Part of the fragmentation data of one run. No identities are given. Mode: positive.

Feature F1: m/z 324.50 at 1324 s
81.068 | 18%
95.084 | 22%
121.100 | 26%
139.110 | 21%
185.118 | 43%
239.235 | 25%
241.182 | 28%
265.253 | 28%
270.280 | 36%
279.233 | 23%
281.250 | 33%
297.282 | 59%
304.303 | 19%
312.363 | 100%
313.276 | 95%
314.279 | 21%
315.253 | 37%
319.296 | 18%

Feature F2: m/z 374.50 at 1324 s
81.068 | 29%
83.085 | 29%
95.084 | 30%
109.100 | 32%
149.023 | 94%
301.294 | 28%
319.297 | 54%
336.324 | 61%
337.310 | 50%
338.333 | 44%
339.286 | 30%
340.360 | 34%
353.260 | 32%
354.333 | 100%
355.337 | 26%
357.288 | 33%
363.302 | 67%
364.313 | 28%

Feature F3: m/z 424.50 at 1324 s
149.023 | 8%
171.138 | 100%
172.141 | 15%
387.325 | 20%
389.339 | 10%
399.329 | 8%
401.342 | 10%
403.350 | 20%
404.342 | 8%
405.337 | 17%
406.342 | 8%
411.323 | 13%
413.341 | 14%
415.347 | 10%
417.343 | 16%
419.343 | 9%
420.336 | 13%
421.340 | 14%

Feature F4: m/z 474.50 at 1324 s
223.168 | 100%
279.231 | 45%
377.340 | 73%
395.349 | 71%
413.339 | 50%
415.354 | 57%
417.367 | 59%
419.354 | 42%
429.338 | 57%
431.353 | 88%
433.365 | 63%
447.346 | 77%
449.360 | 71%
457.366 | 51%
461.375 | 45%
463.358 | 60%
465.358 | 51%
467.373 | 58%

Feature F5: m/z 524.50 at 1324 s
263.234 | 21%
281.245 | 41%
391.353 | 36%
467.386 | 26%
475.383 | 27%
485.396 | 33%
493.385 | 21%
501.392 | 52%
503.405 | 100%
504.410 | 46%
505.326 | 34%
506.332 | 21%
507.345 | 26%
515.372 | 29%
517.384 | 35%
519.398 | 40%
521.416 | 95%
522.420 | 50%

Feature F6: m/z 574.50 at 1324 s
279.233 | 17%
519.406 | 13%
521.419 | 37%
522.425 | 15%
539.431 | 19%
550.627 | 13%
551.370 | 69%
552.375 | 30%
553.385 | 65%
554.390 | 30%
555.379 | 29%
557.365 | 41%
558.367 | 17%
559.384 | 55%
560.387 | 27%
561.410 | 100%
562.417 | 34%
563.427 | 27%

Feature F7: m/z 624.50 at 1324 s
355.068 | 34%
591.459 | 40%
601.388 | 60%
603.401 | 81%
603.521 | 39%
604.411 | 39%
605.409 | 100%
606.419 | 47%
607.442 | 61%
609.459 | 51%
610.182 | 51%
613.433 | 51%
615.341 | 68%
615.451 | 54%
617.456 | 59%
619.470 | 72%
620.433 | 44%
621.413 | 59%

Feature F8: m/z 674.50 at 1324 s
650.446 | 35%
651.458 | 100%
652.461 | 42%
653.456 | 38%
654.459 | 15%
655.447 | 20%
657.430 | 25%
659.395 | 13%
661.410 | 32%
663.437 | 47%
664.440 | 23%
665.439 | 32%
666.441 | 14%
667.460 | 12%
669.399 | 22%
671.419 | 27%
672.427 | 11%
672.524 | 23%

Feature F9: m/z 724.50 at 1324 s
184.073 | 100%
701.422 | 18%
702.526 | 16%
705.472 | 19%
706.504 | 19%
707.506 | 16%
708.502 | 13%
709.488 | 14%
711.403 | 23%
713.466 | 27%
715.441 | 34%
716.463 | 14%
716.555 | 44%
717.548 | 23%
718.561 | 12%
720.552 | 16%
721.498 | 23%
722.485 | 13%

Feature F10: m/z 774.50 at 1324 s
184.072 | 33%
185.076 | 8%
737.453 | 11%
738.451 | 5%
739.452 | 4%
756.550 | 4%
758.567 | 100%
759.572 | 71%
760.579 | 49%
761.584 | 21%
762.589 | 7%
766.573 | 6%
767.567 | 5%
768.588 | 5%
770.533 | 8%
772.561 | 5%

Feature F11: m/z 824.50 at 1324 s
184.073 | 63%
761.449 | 18%
800.526 | 18%
804.545 | 39%
805.547 | 27%
806.569 | 100%
807.573 | 55%
808.585 | 95%
809.586 | 55%
810.599 | 90%
811.605 | 53%
812.605 | 24%
813.609 | 16%
814.567 | 14%
815.562 | 14%
820.525 | 88%
821.524 | 53%
822.541 | 64%

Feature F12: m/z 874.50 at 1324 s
307.263 | 13%
603.536 | 18%
850.589 | 11%
851.556 | 47%
852.554 | 33%
853.564 | 29%
854.553 | 30%
855.549 | 8%
856.516 | 8%
857.579 | 11%
859.578 | 7%
863.574 | 10%
866.591 | 14%
869.560 | 7%
870.613 | 100%
871.545 | 8%
871.623 | 44%
872.579 | 39%

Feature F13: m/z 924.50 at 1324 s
307.257 | 8%
897.608 | 7%
900.542 | 7%
901.523 | 27%
902.505 | 21%
903.536 | 7%
906.563 | 8%
906.664 | 8%
908.653 | 7%
909.553 | 8%
910.592 | 15%
911.600 | 12%
913.615 | 12%
914.641 | 100%
915.645 | 55%
916.636 | 16%
917.650 | 11%
918.622 | 7%

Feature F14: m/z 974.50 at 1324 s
307.259 | 15%
489.357 | 16%
507.279 | 19%
523.251 | 23%
951.627 | 14%
954.636 | 16%
955.607 | 15%
955.670 | 20%
957.597 | 20%
958.661 | 100%
959.668 | 41%
960.674 | 21%
962.691 | 12%
963.619 | 20%
967.616 | 13%
970.389 | 14%
970.557 | 12%
971.477 | 13%

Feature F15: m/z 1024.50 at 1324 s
531.366 | 81%
551.376 | 71%
561.415 | 75%
573.335 | 46%
1002.681 | 68%
1003.706 | 57%
1005.594 | 59%
1006.696 | 100%
1007.661 | 59%
1009.605 | 77%
1014.565 | 52%
1014.711 | 48%
1017.641 | 55%
1018.621 | 73%
1019.599 | 62%
1020.693 | 59%
1021.752 | 68%
1022.730 | 99%

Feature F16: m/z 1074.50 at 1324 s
521.421 | 80%
533.385 | 53%
535.399 | 54%
537.411 | 46%
549.351 | 62%
551.376 | 53%
553.385 | 80%
559.393 | 53%
561.407 | 94%
575.380 | 62%
577.399 | 58%
578.395 | 50%
615.346 | 58%
1063.680 | 68%
1067.639 | 100%
1068.654 | 80%
1069.606 | 61%
1071.684 | 54%

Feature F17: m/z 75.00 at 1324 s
51.024 | 4%
53.002 | 15%
53.038 | 9%
59.049 | 100%
60.043 | 18%
61.028 | 9%
69.044 | 19%

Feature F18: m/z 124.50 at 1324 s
58.066 | 42%
59.050 | 100%
65.040 | 37%
67.048 | 19%
73.066 | 24%
77.039 | 38%
79.056 | 21%
91.055 | 29%
93.059 | 26%
106.064 | 24%
107.073 | 13%
108.081 | 28%
118.087 | 43%
119.088 | 13%
120.081 | 28%
121.029 | 40%
121.092 | 14%
122.097 | 56%

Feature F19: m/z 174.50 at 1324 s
57.070 | 11%
81.071 | 8%
91.055 | 11%
93.067 | 13%
95.084 | 9%
102.089 | 19%
107.082 | 13%
129.069 | 10%
131.084 | 8%
135.110 | 18%
143.077 | 8%
149.022 | 34%
153.130 | 8%
158.095 | 21%
158.153 | 100%
159.157 | 11%
163.134 | 14%
170.096 | 9%

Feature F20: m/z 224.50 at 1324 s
67.053 | 37%
79.053 | 34%
81.069 | 39%
93.068 | 48%
95.084 | 35%
107.085 | 30%
109.097 | 24%
121.100 | 33%
131.085 | 27%
133.101 | 31%
135.115 | 28%
145.100 | 36%
149.023 | 70%
163.148 | 34%
189.163 | 29%
197.188 | 34%
205.158 | 100%
207.173 | 44%

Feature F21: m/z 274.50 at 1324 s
57.069 | 12%
67.053 | 10%
69.069 | 6%
71.085 | 9%
81.069 | 12%
95.085 | 11%
97.100 | 6%
121.100 | 6%
123.116 | 6%
135.116 | 8%
149.023 | 100%
150.024 | 10%
158.153 | 17%
245.225 | 6%
251.197 | 8%
263.234 | 11%
270.278 | 84%
271.281 | 26%

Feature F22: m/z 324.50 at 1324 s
57.071 | 18%
69.071 | 17%
121.101 | 25%
139.112 | 21%
185.118 | 45%
239.237 | 21%
241.180 | 19%
270.279 | 29%
279.235 | 24%
281.246 | 25%
291.238 | 16%
297.278 | 27%
312.361 | 100%
313.271 | 76%
313.366 | 19%
314.278 | 16%
315.254 | 24%
319.293 | 22%

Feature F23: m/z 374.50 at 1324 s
81.069 | 30%
83.085 | 26%
95.085 | 35%
97.101 | 28%
121.100 | 28%
149.023 | 100%
265.253 | 27%
319.297 | 71%
336.325 | 43%
337.311 | 76%
339.286 | 35%
340.361 | 29%
343.259 | 30%
354.337 | 97%
357.292 | 41%
358.306 | 27%
361.274 | 43%
363.299 | 91%

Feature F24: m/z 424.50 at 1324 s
149.022 | 9%
171.137 | 100%
172.140 | 15%
189.162 | 5%
385.307 | 6%
387.326 | 9%
389.340 | 7%
393.327 | 4%
403.337 | 16%
405.344 | 13%
407.328 | 5%
411.326 | 7%
413.337 | 6%
415.342 | 6%
417.336 | 9%
419.343 | 5%
420.331 | 10%
421.334 | 9%

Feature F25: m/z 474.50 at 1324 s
223.168 | 100%
279.231 | 45%
377.339 | 62%
395.349 | 58%
413.340 | 40%
415.355 | 54%
417.366 | 55%
429.337 | 52%
431.353 | 86%
433.365 | 60%
447.346 | 71%
449.360 | 59%
457.363 | 54%
459.377 | 54%
463.361 | 49%
465.359 | 58%
467.374 | 52%
469.337 | 51%

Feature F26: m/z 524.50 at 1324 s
281.245 | 30%
391.355 | 41%
457.383 | 18%
467.386 | 29%
475.382 | 26%
485.395 | 39%
493.388 | 20%
501.390 | 58%
502.395 | 22%
503.403 | 97%
504.409 | 50%
505.325 | 41%
507.344 | 27%
515.371 | 33%
517.383 | 39%
519.396 | 46%
521.416 | 100%
522.419 | 57%

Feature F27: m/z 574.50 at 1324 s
279.231 | 21%
503.409 | 18%
519.402 | 18%
521.418 | 45%
522.421 | 21%
539.429 | 20%
551.368 | 64%
552.375 | 30%
553.383 | 59%
554.389 | 27%
555.387 | 26%
557.363 | 39%
558.367 | 14%
559.384 | 54%
560.387 | 20%
561.409 | 100%
562.413 | 42%
563.422 | 28%

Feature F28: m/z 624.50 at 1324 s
279.231 | 51%
573.450 | 39%
575.466 | 55%
591.464 | 53%
601.391 | 61%
603.407 | 65%
604.415 | 38%
605.417 | 100%
606.425 | 47%
607.450 | 62%
609.466 | 51%
610.183 | 49%
611.451 | 44%
613.438 | 48%
615.339 | 46%
615.458 | 69%
619.432 | 73%
621.408 | 54%

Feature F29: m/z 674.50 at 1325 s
650.450 | 42%
651.457 | 100%
652.460 | 50%
653.458 | 31%
657.419 | 21%
658.500 | 12%
659.428 | 28%
661.410 | 38%
662.413 | 16%
663.434 | 47%
664.437 | 29%
665.437 | 37%
666.439 | 15%
667.437 | 13%
669.391 | 15%
670.397 | 13%
671.419 | 25%
672.521 | 27%

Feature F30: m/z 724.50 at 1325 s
184.073 | 100%
185.077 | 12%
307.261 | 16%
701.416 | 29%
703.455 | 12%
705.471 | 18%
706.512 | 19%
707.497 | 15%
711.429 | 28%
715.442 | 23%
716.461 | 11%
716.549 | 31%
717.430 | 12%
717.534 | 27%
718.491 | 20%
719.476 | 23%
720.542 | 13%
722.494 | 20%

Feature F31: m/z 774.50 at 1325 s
184.072 | 33%
185.076 | 7%
737.455 | 13%
738.455 | 7%
739.457 | 4%
756.549 | 5%
757.567 | 4%
758.569 | 100%
759.573 | 71%
760.583 | 49%
761.586 | 21%
762.591 | 7%
766.576 | 7%
768.588 | 5%
769.575 | 4%
770.521 | 8%
771.513 | 5%
772.574 | 5%

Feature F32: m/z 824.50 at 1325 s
184.073 | 67%
761.450 | 17%
800.550 | 15%
801.552 | 13%
803.498 | 22%
804.544 | 39%
805.543 | 30%
806.571 | 98%
807.573 | 61%
808.588 | 97%
809.591 | 57%
810.601 | 97%
811.618 | 54%
812.599 | 24%
814.541 | 15%
820.527 | 100%
821.530 | 59%
822.541 | 63%

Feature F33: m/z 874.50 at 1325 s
307.260 | 13%
603.526 | 13%
796.515 | 14%
850.546 | 14%
851.544 | 73%
852.541 | 41%
853.556 | 41%
854.549 | 28%
855.525 | 17%
856.573 | 12%
857.546 | 15%
858.580 | 12%
864.569 | 12%
866.583 | 17%
869.538 | 12%
870.612 | 100%
871.610 | 60%
872.568 | 48%

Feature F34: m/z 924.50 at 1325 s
307.265 | 13%
899.633 | 7%
901.514 | 30%
902.521 | 23%
903.525 | 17%
904.543 | 12%
906.605 | 12%
907.539 | 9%
909.517 | 8%
910.615 | 17%
911.605 | 11%
913.490 | 11%
913.605 | 7%
914.647 | 100%
915.639 | 67%
916.651 | 23%
919.615 | 8%
921.585 | 9%

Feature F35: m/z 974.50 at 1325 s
505.327 | 26%
507.284 | 37%
515.408 | 26%
523.263 | 61%
533.370 | 27%
537.412 | 26%
543.289 | 31%
561.414 | 28%
951.602 | 26%
954.624 | 36%
955.627 | 43%
958.665 | 100%
959.667 | 48%
961.612 | 27%
963.637 | 34%
964.695 | 24%
965.616 | 30%
972.682 | 29%

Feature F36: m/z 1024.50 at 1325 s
535.390 | 55%
536.404 | 38%
537.417 | 63%
539.424 | 56%
551.376 | 53%
553.393 | 35%
559.384 | 36%
561.405 | 100%
562.420 | 35%
575.377 | 58%
577.388 | 100%
578.392 | 47%
579.382 | 41%
599.370 | 54%
1002.709 | 37%
1007.640 | 55%
1019.710 | 50%
1020.606 | 44%

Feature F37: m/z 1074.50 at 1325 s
535.400 | 47%
539.434 | 52%
553.383 | 63%
561.407 | 78%
577.380 | 56%
599.371 | 45%
615.343 | 100%
637.326 | 47%
1053.668 | 71%
1055.606 | 72%
1057.616 | 57%
1061.655 | 53%
1062.656 | 42%
1065.722 | 74%
1066.674 | 46%
1067.694 | 56%
1068.649 | 51%
1072.738 | 42%

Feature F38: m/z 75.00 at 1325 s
51.022 | 4%
53.002 | 13%
53.039 | 8%
59.049 | 100%
60.045 | 25%
61.030 | 4%
69.044 | 18%
70.065 | 4%

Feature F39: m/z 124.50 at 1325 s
58.063 | 22%
59.048 | 100%
60.047 | 15%
65.037 | 54%
73.064 | 31%
77.037 | 32%
79.053 | 19%
91.053 | 25%
93.058 | 15%
103.053 | 24%
106.065 | 17%
107.069 | 28%
108.079 | 29%
109.010 | 23%
118.085 | 70%
121.027 | 30%
121.083 | 19%
122.094 | 35%

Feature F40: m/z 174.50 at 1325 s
55.053 | 10%
57.069 | 11%
67.054 | 11%
77.037 | 8%
81.068 | 10%
91.052 | 11%
93.062 | 15%
102.089 | 17%
107.083 | 8%
121.102 | 10%
135.108 | 16%
149.023 | 27%
157.091 | 8%
158.098 | 13%
158.154 | 100%
159.157 | 14%
163.132 | 10%
170.099 | 13%

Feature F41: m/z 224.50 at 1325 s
67.055 | 42%
79.055 | 34%
81.069 | 33%
93.069 | 46%
95.084 | 30%
119.085 | 39%
121.100 | 38%
133.101 | 28%
135.083 | 29%
135.117 | 40%
149.023 | 85%
163.149 | 48%
189.165 | 30%
205.159 | 100%
206.162 | 38%
207.174 | 34%
219.176 | 35%
220.183 | 32%

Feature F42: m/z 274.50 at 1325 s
57.070 | 9%
67.054 | 8%
71.086 | 8%
81.070 | 12%
95.085 | 10%
121.100 | 7%
123.116 | 5%
135.117 | 8%
149.023 | 100%
150.026 | 11%
158.154 | 18%
205.085 | 7%
245.226 | 7%
251.195 | 6%
256.300 | 6%
263.236 | 8%
270.278 | 80%
271.282 | 25%

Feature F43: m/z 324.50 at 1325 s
95.084 | 20%
121.101 | 22%
139.112 | 25%
185.117 | 33%
239.238 | 22%
241.183 | 33%
247.242 | 19%
265.254 | 21%
270.279 | 27%
279.233 | 26%
281.247 | 37%
297.283 | 67%
312.364 | 92%
313.275 | 100%
313.367 | 20%
314.278 | 20%
315.255 | 38%
320.292 | 19%

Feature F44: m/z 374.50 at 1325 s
69.070 | 25%
81.070 | 25%
95.087 | 32%
97.101 | 24%
121.101 | 30%
133.096 | 26%
135.117 | 28%
149.023 | 100%
265.252 | 51%
319.297 | 62%
336.324 | 52%
337.313 | 50%
339.289 | 57%
340.356 | 25%
354.335 | 86%
355.337 | 28%
357.296 | 49%
363.305 | 97%

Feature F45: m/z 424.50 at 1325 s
149.023 | 7%
171.137 | 100%
172.140 | 11%
385.310 | 6%
387.325 | 11%
389.339 | 8%
399.326 | 6%
401.339 | 9%
403.351 | 15%
404.339 | 6%
405.347 | 17%
411.329 | 10%
413.341 | 7%
415.347 | 7%
417.338 | 12%
419.335 | 9%
420.336 | 10%
421.336 | 11%

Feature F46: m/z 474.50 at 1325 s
223.168 | 100%
279.229 | 46%
377.337 | 60%
395.350 | 54%
413.340 | 49%
415.353 | 47%
417.364 | 63%
429.338 | 59%
431.351 | 73%
433.365 | 60%
447.347 | 87%
449.362 | 60%
457.362 | 47%
461.374 | 43%
463.359 | 54%
465.362 | 51%
467.373 | 57%
469.328 | 55%

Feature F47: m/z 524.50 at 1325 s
281.246 | 24%
391.355 | 39%
457.383 | 19%
467.386 | 27%
475.382 | 25%
485.397 | 40%
501.390 | 60%
502.398 | 21%
503.405 | 100%
504.410 | 49%
505.329 | 36%
507.343 | 26%
515.374 | 29%
517.383 | 39%
519.401 | 39%
520.403 | 20%
521.416 | 100%
522.420 | 55%

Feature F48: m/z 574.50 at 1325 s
279.231 | 16%
503.409 | 12%
521.418 | 27%
539.431 | 14%
550.627 | 14%
551.368 | 59%
552.376 | 30%
553.385 | 61%
554.391 | 29%
555.378 | 26%
557.364 | 42%
558.367 | 17%
559.381 | 61%
560.387 | 21%
561.409 | 100%
562.414 | 42%
563.423 | 28%
565.435 | 15%

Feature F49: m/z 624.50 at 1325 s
279.232 | 46%
575.467 | 55%
591.461 | 45%
601.385 | 46%
603.407 | 74%
604.411 | 42%
605.418 | 100%
606.426 | 48%
607.450 | 66%
608.453 | 39%
609.463 | 68%
610.188 | 50%
613.440 | 56%
615.347 | 38%
615.459 | 73%
617.462 | 51%
619.470 | 42%
621.416 | 57%

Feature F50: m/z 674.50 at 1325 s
650.454 | 36%
651.460 | 100%
652.463 | 42%
653.462 | 29%
654.458 | 16%
655.428 | 13%
657.424 | 20%
659.409 | 24%
661.413 | 36%
662.423 | 16%
663.432 | 52%
664.442 | 21%
665.446 | 37%
666.446 | 14%
667.385 | 13%
669.403 | 14%
671.420 | 25%
672.531 | 26%

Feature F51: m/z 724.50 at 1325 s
184.073 | 100%
701.378 | 13%
701.454 | 12%
703.432 | 12%
705.473 | 21%
706.534 | 19%
707.527 | 15%
708.481 | 19%
711.425 | 15%
713.441 | 24%
715.435 | 41%
716.541 | 43%
717.463 | 27%
718.482 | 14%
719.472 | 15%
719.554 | 19%
720.546 | 19%
721.488 | 17%

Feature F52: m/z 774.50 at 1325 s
184.071 | 33%
185.074 | 7%
737.450 | 12%
738.452 | 6%
739.457 | 4%
756.553 | 5%
758.566 | 100%
759.570 | 68%
760.578 | 46%
761.584 | 18%
762.587 | 6%
766.573 | 7%
768.584 | 5%
770.513 | 7%
771.527 | 4%
772.559 | 6%

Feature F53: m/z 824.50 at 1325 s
184.071 | 64%
761.441 | 14%
800.545 | 13%
801.550 | 14%
803.488 | 19%
804.538 | 45%
805.545 | 26%
806.568 | 100%
807.568 | 56%
808.577 | 95%
809.584 | 56%
810.596 | 97%
811.601 | 53%
812.619 | 21%
813.598 | 15%
820.524 | 96%
821.519 | 56%
822.541 | 61%

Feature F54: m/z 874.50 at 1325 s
307.265 | 10%
603.529 | 25%
850.537 | 12%
851.546 | 67%
852.546 | 42%
853.560 | 27%
854.537 | 20%
855.556 | 14%
856.555 | 12%
857.568 | 15%
858.556 | 13%
859.579 | 20%
866.583 | 11%
867.577 | 11%
869.551 | 13%
870.612 | 100%
871.607 | 60%
872.570 | 40%

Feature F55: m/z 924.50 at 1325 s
307.261 | 8%
900.604 | 11%
901.510 | 36%
902.524 | 21%
903.528 | 17%
904.498 | 11%
905.519 | 9%
905.631 | 9%
907.266 | 9%
907.533 | 11%
910.615 | 20%
913.575 | 9%
914.644 | 100%
915.636 | 45%
916.634 | 9%
917.671 | 9%
919.612 | 12%
922.447 | 9%

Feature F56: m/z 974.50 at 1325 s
503.320 | 35%
507.290 | 38%
515.373 | 45%
523.265 | 59%
531.351 | 31%
533.376 | 29%
545.235 | 34%
954.634 | 52%
955.508 | 33%
956.628 | 40%
957.643 | 52%
958.666 | 100%
959.664 | 81%
960.652 | 37%
962.421 | 28%
963.653 | 30%
965.622 | 28%
969.610 | 35%

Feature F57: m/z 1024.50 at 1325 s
551.376 | 47%
559.381 | 46%
561.425 | 46%
571.314 | 52%
573.349 | 52%
575.384 | 60%
577.381 | 43%
581.357 | 43%
599.365 | 66%
1002.686 | 100%
1004.638 | 48%
1005.608 | 45%
1007.629 | 57%
1011.580 | 43%
1016.624 | 43%
1017.656 | 64%
1021.622 | 42%
1022.632 | 42%

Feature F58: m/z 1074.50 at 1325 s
551.358 | 61%
561.408 | 92%
569.309 | 43%
577.378 | 75%
578.393 | 42%
597.341 | 45%
615.337 | 63%
1055.641 | 67%
1057.573 | 46%
1059.637 | 78%
1062.674 | 42%
1063.513 | 44%
1063.696 | 54%
1065.529 | 46%
1065.680 | 44%
1066.604 | 59%
1067.689 | 100%
1068.726 | 46%

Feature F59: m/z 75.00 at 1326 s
51.022 | 4%
53.003 | 13%
53.038 | 6%
56.050 | 4%
58.067 | 4%
59.050 | 100%
60.046 | 16%
61.031 | 12%
69.044 | 14%
70.064 | 8%

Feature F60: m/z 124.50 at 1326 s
55.053 | 19%
58.064 | 26%
59.048 | 100%
60.045 | 21%
65.038 | 47%
72.080 | 18%
73.064 | 25%
77.037 | 31%
79.051 | 19%
91.052 | 20%
93.057 | 39%
107.073 | 21%
108.078 | 31%
109.008 | 27%
118.084 | 47%
119.085 | 20%
121.028 | 27%
122.095 | 36%

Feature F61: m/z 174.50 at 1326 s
67.052 | 13%
73.064 | 10%
81.069 | 9%
93.066 | 13%
102.090 | 14%
121.103 | 10%
131.076 | 10%
133.099 | 9%
135.044 | 10%
135.108 | 11%
149.023 | 30%
152.142 | 10%
153.133 | 8%
158.098 | 11%
158.154 | 100%
159.094 | 9%
159.157 | 20%
170.099 | 14%

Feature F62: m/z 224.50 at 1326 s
55.054 | 23%
67.055 | 41%
79.056 | 23%
81.071 | 40%
93.072 | 47%
95.087 | 32%
107.087 | 23%
121.102 | 31%
135.117 | 24%
149.023 | 68%
149.097 | 28%
163.149 | 44%
189.165 | 30%
197.190 | 24%
205.160 | 100%
207.176 | 32%
219.176 | 27%
220.184 | 33%

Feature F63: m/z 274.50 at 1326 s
57.069 | 11%
67.054 | 12%
69.069 | 7%
71.085 | 8%
81.069 | 15%
95.084 | 11%
121.100 | 7%
123.116 | 6%
135.117 | 8%
149.023 | 100%
150.026 | 10%
158.154 | 18%
245.229 | 6%
251.200 | 8%
263.238 | 9%
265.255 | 6%
270.280 | 80%
271.284 | 25%

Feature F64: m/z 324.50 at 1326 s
57.069 | 21%
69.069 | 21%
95.084 | 23%
121.100 | 30%
147.081 | 21%
185.118 | 48%
239.236 | 26%
241.181 | 32%
247.244 | 26%
265.254 | 42%
270.279 | 36%
279.234 | 22%
281.250 | 31%
297.279 | 87%
312.363 | 95%
313.276 | 100%
314.277 | 21%
315.253 | 29%

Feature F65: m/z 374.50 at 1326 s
95.086 | 26%
121.101 | 29%
133.100 | 23%
135.116 | 22%
149.024 | 86%
247.246 | 29%
265.254 | 50%
319.302 | 56%
336.328 | 50%
337.315 | 56%
339.291 | 69%
340.356 | 26%
354.338 | 100%
355.076 | 22%
355.339 | 28%
357.300 | 65%
359.300 | 23%
363.313 | 74%

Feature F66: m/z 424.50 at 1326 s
149.024 | 7%
171.138 | 100%
172.141 | 13%
385.310 | 6%
387.326 | 10%
389.340 | 9%
399.326 | 7%
401.337 | 7%
403.333 | 19%
404.315 | 5%
405.343 | 14%
411.325 | 9%
413.343 | 6%
415.357 | 7%
417.336 | 10%
419.345 | 6%
420.334 | 11%
421.341 | 10%

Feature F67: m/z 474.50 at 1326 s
223.169 | 100%
279.232 | 46%
377.342 | 53%
395.350 | 54%
413.342 | 50%
415.357 | 47%
417.369 | 60%
429.339 | 59%
431.356 | 80%
433.367 | 66%
447.348 | 81%
449.364 | 59%
457.365 | 52%
459.380 | 46%
463.363 | 60%
465.363 | 57%
467.373 | 55%
469.330 | 48%

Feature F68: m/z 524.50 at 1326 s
223.170 | 18%
281.249 | 27%
391.358 | 37%
467.390 | 30%
475.391 | 28%
485.400 | 37%
493.391 | 21%
501.396 | 58%
502.402 | 24%
503.409 | 100%
504.414 | 45%
505.331 | 35%
507.345 | 25%
515.372 | 23%
517.388 | 35%
519.403 | 40%
521.421 | 100%
522.426 | 55%

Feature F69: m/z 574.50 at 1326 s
279.233 | 14%
519.407 | 12%
521.419 | 24%
539.434 | 13%
550.627 | 12%
551.372 | 52%
552.378 | 24%
553.387 | 49%
554.390 | 23%
555.378 | 25%
557.366 | 40%
558.370 | 17%
559.383 | 49%
560.391 | 21%
561.412 | 100%
562.415 | 38%
563.426 | 28%
565.439 | 11%

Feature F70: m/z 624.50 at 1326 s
279.233 | 46%
575.468 | 56%
591.462 | 46%
601.394 | 49%
603.406 | 79%
605.415 | 100%
606.435 | 46%
607.453 | 73%
609.463 | 61%
610.184 | 56%
611.184 | 39%
611.457 | 46%
613.448 | 54%
615.456 | 73%
616.460 | 38%
617.462 | 50%
619.477 | 47%
621.416 | 52%

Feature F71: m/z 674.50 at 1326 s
650.452 | 36%
651.460 | 100%
652.462 | 39%
653.457 | 36%
655.425 | 17%
657.435 | 21%
659.393 | 13%
659.449 | 13%
661.425 | 36%
662.414 | 14%
663.442 | 51%
664.446 | 26%
665.442 | 32%
666.454 | 18%
667.426 | 23%
669.399 | 25%
671.420 | 26%
672.525 | 39%

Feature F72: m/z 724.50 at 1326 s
184.073 | 100%
701.441 | 33%
703.452 | 15%
704.464 | 13%
705.484 | 29%
706.522 | 18%
707.496 | 19%
711.431 | 29%
713.445 | 23%
715.445 | 33%
716.553 | 40%
717.458 | 26%
717.549 | 18%
718.475 | 25%
719.552 | 20%
720.563 | 15%
721.505 | 25%
722.505 | 21%

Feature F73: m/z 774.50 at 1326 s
184.073 | 31%
185.077 | 7%
737.458 | 9%
738.464 | 5%
756.552 | 4%
758.568 | 100%
759.572 | 65%
760.581 | 43%
761.585 | 18%
762.589 | 5%
766.570 | 6%
767.575 | 4%
768.579 | 4%
770.521 | 5%
772.552 | 4%

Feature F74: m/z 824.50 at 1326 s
184.073 | 56%
761.454 | 13%
801.534 | 14%
803.501 | 20%
804.540 | 36%
805.540 | 25%
806.567 | 100%
807.573 | 52%
808.582 | 84%
809.586 | 49%
810.597 | 83%
811.603 | 52%
812.602 | 23%
813.586 | 16%
818.589 | 12%
820.528 | 80%
821.532 | 51%
822.542 | 59%

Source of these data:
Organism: Homo sapiens
Mass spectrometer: TripleTOF 5600+
Clinical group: NASH without carcinoma
Method: SWATH positive mode
Material: serum
Study: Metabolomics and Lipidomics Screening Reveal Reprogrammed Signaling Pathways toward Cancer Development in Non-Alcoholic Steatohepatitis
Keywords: NASH, HCC, Cancer, Metabolomics
